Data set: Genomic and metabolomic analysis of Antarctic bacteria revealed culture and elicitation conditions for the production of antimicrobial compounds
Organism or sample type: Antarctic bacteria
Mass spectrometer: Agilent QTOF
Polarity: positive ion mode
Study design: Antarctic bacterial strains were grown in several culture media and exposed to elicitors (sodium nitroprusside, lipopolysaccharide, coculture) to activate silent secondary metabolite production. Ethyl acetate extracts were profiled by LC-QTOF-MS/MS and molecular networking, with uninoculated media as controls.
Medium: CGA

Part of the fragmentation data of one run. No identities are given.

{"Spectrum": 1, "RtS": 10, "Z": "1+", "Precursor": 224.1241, "msms": [[51.022,41.2],[51.945,4.7],[53.947,13.3],[55.931,13.8],[59.928,20.8],[60.075,14.9],[65.044,45.9],[77.038,100.0],[91.052,28.7],[138.966,3.8],[140.061,5.7],[206.972,11.0]]}

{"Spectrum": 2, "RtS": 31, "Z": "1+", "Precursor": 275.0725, "msms": [[55.935,3.9],[56.941,40.8],[68.050,27.2],[68.939,22.5],[72.939,100.0],[84.957,14.3]]}

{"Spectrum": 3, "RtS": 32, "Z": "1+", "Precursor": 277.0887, "msms": [[56.941,43.5],[56.965,27.9],[60.987,59.8],[68.963,99.8],[72.936,66.9],[78.034,27.0],[79.053,34.0],[81.042,54.1],[82.958,42.4],[82.981,80.4],[92.049,100.0],[96.043,43.7],[103.050,48.4],[115.056,33.3],[121.018,26.6],[130.065,35.9],[132.063,49.6],[162.047,38.4]]}

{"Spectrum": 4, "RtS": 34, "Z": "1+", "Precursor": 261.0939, "msms": [[50.990,73.4],[51.022,100.0],[53.937,30.9],[54.032,62.1],[55.014,84.5],[55.934,14.8],[56.962,77.3],[67.044,4.9],[68.963,21.8],[70.979,16.2],[82.977,25.5],[98.905,59.5],[99.001,41.3],[117.055,38.6],[167.072,16.6]]}

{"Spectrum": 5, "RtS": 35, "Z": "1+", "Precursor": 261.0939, "msms": [[51.020,26.3],[54.987,7.5],[55.014,39.6],[56.047,13.0],[56.962,16.1],[60.985,100.0],[72.936,33.8],[73.021,17.7],[88.978,24.1],[90.035,35.3],[98.915,2.6],[116.044,29.0],[116.981,26.0],[128.049,47.0],[132.064,9.7],[138.034,24.5],[153.064,61.2]]}

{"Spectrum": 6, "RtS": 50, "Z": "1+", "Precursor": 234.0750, "msms": [[51.022,73.8],[52.025,22.7],[53.038,100.0],[55.933,87.2],[56.989,35.1],[57.020,24.6],[65.024,30.6],[65.040,82.9],[72.983,23.8],[77.040,35.3],[78.035,22.9],[78.046,24.7],[80.942,42.4],[90.044,25.6],[95.011,16.9],[105.064,17.7],[109.021,48.7],[147.034,14.1]]}

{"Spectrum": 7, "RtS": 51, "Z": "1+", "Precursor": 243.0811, "msms": [[52.023,24.2],[52.995,65.6],[53.939,36.3],[56.047,20.7],[56.965,36.3],[57.934,43.2],[67.002,47.9],[68.052,40.0],[70.024,26.9],[70.062,53.3],[71.936,34.5],[75.021,33.0],[77.037,100.0],[82.039,54.1],[84.957,21.6],[89.038,31.9],[91.052,46.1],[107.005,36.8]]}

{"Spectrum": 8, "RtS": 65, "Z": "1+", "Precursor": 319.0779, "msms": [[56.978,15.2],[68.061,21.6],[71.072,15.0],[79.070,6.2],[80.061,7.4],[84.974,27.9],[103.072,47.2],[115.075,19.8],[118.951,24.0],[128.078,100.0],[128.112,3.8],[137.051,15.5],[139.077,2.7],[160.092,24.2],[168.095,31.4],[175.068,28.2],[189.082,20.2]]}

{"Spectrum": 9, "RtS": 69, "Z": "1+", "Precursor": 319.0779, "msms": [[55.925,13.7],[60.981,11.9],[66.995,10.5],[72.930,13.2],[77.026,23.7],[79.046,24.2],[82.054,11.7],[82.947,12.0],[91.039,45.3],[94.052,32.8],[105.017,41.4],[107.057,9.5],[115.039,100.0],[129.049,14.2],[132.066,17.8],[139.039,25.4],[224.036,23.3],[226.029,24.1]]}

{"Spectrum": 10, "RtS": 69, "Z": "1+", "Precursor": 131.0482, "msms": [[50.009,46.5],[51.017,100.0],[52.022,5.3],[61.000,2.7],[62.009,3.5],[63.015,6.2],[72.999,2.1],[74.007,13.0]]}

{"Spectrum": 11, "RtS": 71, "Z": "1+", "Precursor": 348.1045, "msms": [[55.927,52.9],[57.031,17.2],[68.043,4.1],[70.948,28.8],[72.931,18.3],[78.037,13.9],[155.048,46.0],[167.042,15.7],[168.057,46.5],[169.057,21.2],[185.064,100.0],[218.063,16.6],[243.061,27.6],[268.069,26.2]]}

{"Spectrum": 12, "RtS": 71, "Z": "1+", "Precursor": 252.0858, "msms": [[51.017,36.5],[52.012,28.6],[52.025,59.2],[65.032,100.0],[66.032,25.5],[67.011,87.9],[67.036,21.6],[77.029,35.5],[78.028,25.5],[79.026,18.7],[80.039,26.8],[81.021,27.0],[89.028,28.9],[91.042,27.2],[92.039,23.9],[104.038,35.0],[130.048,21.5],[176.047,20.8]]}

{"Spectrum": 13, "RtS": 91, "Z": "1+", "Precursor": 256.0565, "msms": [[51.025,14.8],[55.932,12.9],[65.038,40.8],[77.038,57.7],[88.016,18.8],[89.035,31.3],[113.036,100.0],[114.033,10.9],[116.977,12.0],[117.060,22.9],[125.039,26.2],[127.057,12.0],[140.049,31.5],[144.003,24.5],[153.068,10.1],[177.053,17.0],[203.065,20.7],[251.069,8.6]]}

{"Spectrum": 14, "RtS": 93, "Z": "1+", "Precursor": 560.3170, "msms": [[86.093,50.5],[91.050,70.9],[92.053,79.8],[94.073,94.2],[131.084,87.6],[165.071,100.0],[181.102,81.5],[185.096,49.3],[196.103,51.6],[263.111,48.7],[267.103,54.5],[281.974,52.5],[313.114,44.4],[351.193,64.5],[378.122,62.7],[401.965,83.6],[417.132,45.5],[424.250,42.7]]}

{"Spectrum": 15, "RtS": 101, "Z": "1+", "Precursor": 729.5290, "msms": [[95.046,26.5],[111.034,24.2],[143.026,49.8],[145.040,57.0],[157.033,23.8],[169.029,45.8],[171.044,35.6],[181.024,24.9],[185.056,100.0],[203.060,54.4],[211.059,27.0],[225.071,25.0],[229.063,83.4],[230.063,31.0],[251.075,96.0],[269.077,23.5],[293.104,43.5],[311.106,33.6]]}

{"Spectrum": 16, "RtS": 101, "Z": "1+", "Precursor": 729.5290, "msms": [[55.047,27.3],[83.075,31.1],[95.074,33.6],[143.067,31.6],[145.085,84.5],[157.083,29.6],[169.083,42.5],[170.087,26.0],[171.097,42.6],[185.112,92.4],[203.121,37.4],[211.123,51.5],[229.134,82.6],[251.151,100.0],[253.167,34.7],[255.146,31.6],[293.192,51.0],[311.198,35.8]]}

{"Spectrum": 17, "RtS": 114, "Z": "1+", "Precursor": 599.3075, "msms": [[157.051,42.6],[170.058,37.7],[206.095,100.0],[231.087,30.2],[261.098,55.4],[263.114,29.4],[333.131,45.1],[335.151,71.9],[337.125,29.8],[351.144,46.5],[363.146,44.6],[364.143,37.8],[365.162,30.2],[381.152,30.0],[393.153,29.7],[395.163,42.2],[407.166,38.6],[449.252,41.6]]}

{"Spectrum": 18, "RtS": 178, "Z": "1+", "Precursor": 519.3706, "msms": [[57.070,100.0],[58.074,4.2],[77.038,8.3],[91.052,5.8],[138.009,2.3],[147.113,3.8],[151.115,2.3],[153.068,2.5],[156.020,26.5],[157.020,2.1],[174.029,13.6],[250.061,62.4],[251.063,7.6]]}

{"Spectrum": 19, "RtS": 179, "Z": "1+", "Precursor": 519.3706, "msms": [[51.022,3.0],[57.070,100.0],[58.073,5.8],[77.037,4.9],[91.054,6.6],[95.048,4.9],[105.071,4.1],[106.072,3.5],[133.092,4.1],[147.113,11.0],[156.018,22.5],[174.028,7.8],[194.068,2.3],[215.026,2.5],[250.059,65.8],[251.068,8.7],[306.125,2.5],[313.907,2.2]]}

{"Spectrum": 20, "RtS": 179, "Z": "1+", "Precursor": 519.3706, "msms": [[57.070,100.0],[58.073,4.1],[77.038,11.2],[91.056,3.8],[95.048,3.5],[105.069,4.6],[134.094,2.8],[147.114,5.3],[156.018,36.3],[174.029,10.7],[176.029,2.6],[215.026,3.1],[250.061,66.4],[251.062,5.9],[252.061,3.3],[302.282,2.5],[306.120,6.4],[398.099,3.7]]}

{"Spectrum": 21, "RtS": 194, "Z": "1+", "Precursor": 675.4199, "msms": [[57.070,100.0],[71.083,42.2],[85.028,54.2],[104.054,33.1],[107.084,22.8],[108.091,35.9],[115.060,17.1],[119.046,20.3],[119.083,20.2],[172.951,23.5],[233.114,21.8],[248.082,19.0],[261.098,63.4],[262.100,24.9],[311.147,18.1],[405.150,28.9],[491.341,21.6],[647.095,23.9]]}

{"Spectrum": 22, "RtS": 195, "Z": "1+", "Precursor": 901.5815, "msms": [[57.072,13.5],[81.033,9.6],[109.061,9.7],[121.099,7.2],[159.085,8.5],[342.162,8.1],[345.137,12.8],[353.216,7.7],[374.866,13.4],[398.257,13.3],[494.211,7.0],[497.315,10.5],[571.305,7.5],[581.107,9.2],[645.359,8.0],[739.530,9.5],[740.543,8.7],[901.578,100.0]]}

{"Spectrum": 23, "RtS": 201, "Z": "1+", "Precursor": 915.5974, "msms": [[57.066,8.7],[85.022,12.0],[185.118,14.0],[281.208,13.1],[308.256,8.7],[321.125,6.2],[511.314,8.1],[571.310,12.4],[572.305,5.5],[599.329,7.2],[717.388,6.4],[748.421,8.6],[750.588,6.4],[753.530,22.5],[754.569,11.3],[755.552,10.1],[897.565,6.1],[915.589,100.0]]}
